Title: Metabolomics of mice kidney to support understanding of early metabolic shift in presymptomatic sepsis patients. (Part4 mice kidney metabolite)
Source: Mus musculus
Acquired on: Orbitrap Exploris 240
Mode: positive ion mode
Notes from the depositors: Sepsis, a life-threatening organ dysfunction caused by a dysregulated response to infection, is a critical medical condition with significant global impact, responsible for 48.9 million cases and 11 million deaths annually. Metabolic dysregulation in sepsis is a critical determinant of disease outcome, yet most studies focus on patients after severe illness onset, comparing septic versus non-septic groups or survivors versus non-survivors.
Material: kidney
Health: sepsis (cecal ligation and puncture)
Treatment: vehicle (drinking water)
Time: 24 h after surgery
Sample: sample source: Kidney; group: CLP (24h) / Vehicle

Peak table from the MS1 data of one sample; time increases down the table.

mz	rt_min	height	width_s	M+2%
453.344	6.97	3.3e5	3	-
626.596	6.97	3.2e5	3	-
380.218	6.97	3.1e5	3	-
394.234	6.97	3.1e5	3	-
115.075	6.97	3.0e5	13	-
416.216	6.97	2.8e5	3	-
439.293	6.97	2.6e5	7	-
425.792	6.97	2.6e5	4	-
557.333	6.97	2.6e5	6	-
158.117	6.97	2.6e5	3	-
663.358	6.97	2.4e5	4	-
473.237	6.98	8.5e5	3	-
451.255	6.98	8.0e5	3	-
391.177	6.98	5.6e5	3	-
459.222	6.98	5.3e5	3	-
393.214	6.98	4.5e5	3	-
500.262	6.98	4.3e5	5	-
933.522	6.98	3.9e5	4	-
933.287	6.98	3.5e5	5	-
933.345	6.98	3.4e5	3	-
317.126	6.98	3.1e5	6	-
933.581	6.98	2.9e5	3	-
933.230	6.98	2.6e5	5	-
382.177	6.98	2.5e5	3	-
500.345	6.99	1.4e6	3	-
435.240	6.99	1.3e6	3	-
311.142	6.99	1.1e6	3	-
401.262	6.99	6.5e5	3	-
610.939	6.99	5.3e5	3	-
611.139	6.99	5.1e5	3	-
569.378	6.99	4.5e5	3	-
933.405	6.99	3.5e5	3	-
611.340	6.99	3.2e5	3	-
933.462	6.99	3.0e5	4	-
366.202	6.99	2.4e5	5	-
320.207	7.00	1.3e6	3	-
763.326	7.00	9.3e5	3	-
763.171	7.00	8.4e5	3	-
366.237	7.00	8.2e5	3	-
826.768	7.00	7.1e5	3	-
826.852	7.00	6.9e5	3	-
826.935	7.00	6.6e5	3	-
901.929	7.00	6.5e5	3	-
763.248	7.00	6.5e5	3	-
763.479	7.00	6.3e5	3	-
763.557	7.00	5.5e5	3	-
506.295	7.00	5.3e5	3	-
902.020	7.00	5.2e5	3	-
826.687	7.00	4.7e5	3	-
901.838	7.00	4.4e5	3	-
336.192	7.00	4.2e5	3	-
827.186	7.00	4.0e5	2	-
708.946	7.00	3.9e5	3	-
763.923	7.00	3.9e5	5	-
354.200	7.00	3.7e5	3	-
332.218	7.00	3.3e5	3	-
486.329	7.00	3.2e5	6	-
763.632	7.00	2.8e5	2	-
557.284	7.00	2.5e5	3	-
113.060	7.01	1.0e6	3	-
324.190	7.01	9.7e5	3	-
352.166	7.01	8.9e5	3	-
340.163	7.01	8.8e5	3	-
423.275	7.01	7.3e5	3	-
219.123	7.01	5.4e5	3	-
299.110	7.01	5.4e5	3	-
302.207	7.01	4.6e5	3	-
514.372	7.01	3.4e5	5	-
421.245	7.01	2.5e5	5	-
783.685	7.02	1.2e6	3	-
627.149	7.02	9.2e5	3	-
627.350	7.02	7.5e5	3	-
626.949	7.02	6.9e5	3	-
783.434	7.02	6.7e5	3	-
727.756	7.02	6.7e5	3	-
413.183	7.02	6.0e5	2	-
227.212	7.02	4.8e5	3	-
390.740	7.02	4.2e5	3	-
425.216	7.02	3.6e5	3	-
546.067	7.02	2.7e5	3	-
627.751	7.02	2.4e5	3	-
625.896	7.04	1.6e6	3	-
316.223	7.04	7.9e5	3	-
823.937	7.04	7.8e5	3	-
824.187	7.04	7.4e5	3	-
338.205	7.04	5.9e5	3	-
364.223	7.04	5.2e5	3	-
627.551	7.04	4.8e5	3	-
540.341	7.04	4.3e5	4	-
447.263	7.04	4.0e5	4	-
736.865	7.04	3.8e5	3	-
386.205	7.04	3.8e5	3	-
823.686	7.04	3.6e5	3	-
603.343	7.04	3.4e5	3	-
549.793	7.04	3.3e5	3	-
659.551	7.04	3.0e5	3	-
408.251	7.04	2.9e5	8	-
659.351	7.04	2.8e5	3	-
368.216	7.04	2.4e5	6	-
588.333	7.05	1.4e6	3	-
787.189	7.05	1.3e6	3	-
187.090	7.05	9.6e5	3	-
445.288	7.05	9.2e5	3	-
629.953	7.05	8.7e5	3	-
630.153	7.05	8.4e5	3	-
786.938	7.05	7.4e5	3	-
630.354	7.05	6.5e5	3	-
629.752	7.05	5.7e5	3	-
441.308	7.05	4.5e5	4	-
745.378	7.05	3.2e5	4	-
529.331	7.05	3.0e5	3	-
525.295	7.05	2.8e5	3	-
104.053	7.05	2.7e5	3	-
630.554	7.05	2.4e5	3	-
203.121	7.06	1.4e6	3	-
342.239	7.06	9.8e5	3	-
111.117	7.06	6.5e5	3	-
69.070	7.06	5.0e5	3	-
512.345	7.06	4.1e5	5	-
595.341	7.06	3.2e5	3	-
741.913	7.06	2.8e5	3	-
467.302	7.07	1.0e6	3	-
378.239	7.07	3.3e5	5	-
311.142	7.08	1.4e6	3	-
376.224	7.08	8.2e5	3	-
325.222	7.08	7.1e5	5	-
449.276	7.08	6.9e5	3	-
588.656	7.08	6.8e5	3	-
413.276	7.08	4.7e5	3	-
453.344	7.08	3.8e5	3	-
676.880	7.08	3.6e5	4	-
640.403	7.08	3.2e5	3	-
471.258	7.08	3.0e5	6	-
486.272	7.08	2.9e5	3	-
435.259	7.08	2.5e5	3	-
489.315	7.09	1.0e6	3	-
769.061	7.09	1.0e6	4	-
705.224	7.09	5.9e5	3	-
530.301	7.09	5.5e5	3	-
506.830	7.09	5.4e5	2	-
771.151	7.09	3.9e5	3	-
705.057	7.09	3.8e5	3	-
676.630	7.09	2.9e5	4	-
434.785	7.09	2.9e5	3	-
694.389	7.09	2.7e5	3	-
705.557	7.09	2.5e5	5	-
84.960	7.09	2.4e5	114	-
86.096	7.10	1.9e6	5	-
846.067	7.10	1.5e6	3	-
846.167	7.10	1.5e6	3	-
845.966	7.10	1.4e6	4	-
769.152	7.10	1.2e6	4	-
769.334	7.10	1.2e6	3	-
769.244	7.10	1.2e6	4	34
845.867	7.10	1.1e6	4	-
846.267	7.10	1.1e6	3	-
769.425	7.10	1.0e6	3	-
769.516	7.10	9.5e5	3	-
768.970	7.10	6.6e5	3	-
939.738	7.10	5.1e5	3	-
358.270	7.10	4.8e5	7	-
939.849	7.10	4.8e5	3	-
846.469	7.10	4.7e5	4	-
939.627	7.10	4.7e5	3	-
146.060	7.10	4.0e5	3	-
769.607	7.10	4.0e5	4	-
770.972	7.10	3.5e5	4	-
350.153	7.10	3.0e5	4	-
667.031	7.10	2.8e5	3	-
616.388	7.10	2.7e5	3	-
845.668	7.10	2.7e5	3	-
848.364	7.10	2.5e5	4	-
511.328	7.11	1.1e6	3	-
88.021	7.11	8.1e5	3	-
845.765	7.11	5.4e5	5	-
827.439	7.11	5.1e5	3	-
670.380	7.11	4.4e5	3	-
705.140	7.11	4.0e5	3	-
827.691	7.11	3.8e5	3	-
770.699	7.11	3.5e5	4	-
694.640	7.11	3.4e5	3	-
837.472	7.11	3.1e5	3	-
848.065	7.11	2.9e5	3	-
427.114	7.11	2.7e5	4	-
774.054	7.11	2.6e5	3	-
848.163	7.11	2.5e5	3	-
297.158	7.12	1.4e6	5	-
228.232	7.12	5.4e5	3	-
227.175	7.12	4.6e5	5	-
748.386	7.12	4.5e5	5	-
670.580	7.12	4.3e5	3	-
306.155	7.12	2.4e5	6	-
539.378	7.14	1.6e6	4	-
533.341	7.14	1.1e6	3	-
551.381	7.14	6.5e5	2	-
280.238	7.14	6.3e5	3	-
617.321	7.14	6.2e5	3	-
429.308	7.14	3.9e5	5	-
673.383	7.14	3.5e5	3	-
199.180	7.14	3.4e5	7	-
